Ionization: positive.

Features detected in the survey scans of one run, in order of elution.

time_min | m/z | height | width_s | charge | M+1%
7.06 | 243.895 | 2.2e1 | 26 | - | -
7.06 | 149.031 | 9.1e0 | 6 | - | -
7.09 | 302.867 | 8.1e0 | 11 | - | -
7.11 | 259.868 | 7.1e0 | 10 | - | -
7.12 | 128.961 | 2.3e1 | 15 | - | -
7.12 | 266.915 | 1.0e1 | 9 | - | -
7.12 | 100.102 | 6.1e0 | 6 | - | -
7.14 | 108.910 | 5.1e0 | 7 | - | -
7.16 | 179.000 | 2.3e1 | 22 | - | -
7.16 | 118.966 | 9.5e0 | 16 | - | -
7.18 | 182.968 | 2.0e1 | 15 | - | -
7.18 | 183.935 | 1.9e1 | 8 | - | -
7.18 | 297.094 | 1.9e1 | 18 | - | -
7.18 | 158.009 | 1.3e1 | 15 | - | -
7.18 | 211.439 | 1.0e1 | 18 | - | -
7.21 | 189.935 | 1.6e1 | 18 | - | -
7.23 | 171.155 | 5.1e0 | 11 | - | -
7.23 | 109.518 | 5.1e0 | 7 | - | -
7.24 | 149.942 | 1.8e1 | 9 | - | -
7.24 | 155.973 | 1.1e1 | 8 | - | -
7.28 | 135.976 | 1.8e1 | 9 | - | -
7.28 | 243.900 | 1.6e1 | 11 | - | -
7.28 | 297.101 | 1.5e1 | 17 | - | -
7.28 | 102.014 | 9.1e0 | 8 | - | -
7.28 | 263.879 | 5.1e0 | 8 | - | -
7.29 | 181.937 | 2.2e1 | 16 | - | -
7.29 | 102.512 | 1.5e1 | 40 | - | -
7.29 | 294.884 | 8.1e0 | 6 | - | -
7.29 | 100.433 | 5.1e0 | 5 | - | -
7.31 | 124.962 | 1.2e1 | 11 | - | -
7.31 | 161.979 | 7.1e0 | 11 | - | -
7.31 | 102.970 | 6.1e0 | 8 | - | -
7.31 | 179.079 | 6.1e0 | 10 | - | -
7.31 | 137.471 | 4.1e0 | 8 | - | -
7.33 | 106.912 | 6.1e0 | 5 | - | -
7.35 | 182.972 | 2.3e1 | 10 | - | -
7.35 | 142.997 | 2.3e1 | 16 | - | -
7.35 | 135.980 | 2.1e1 | 9 | - | -
7.36 | 147.951 | 2.3e1 | 10 | - | -
7.38 | 185.937 | 2.0e1 | 13 | - | -
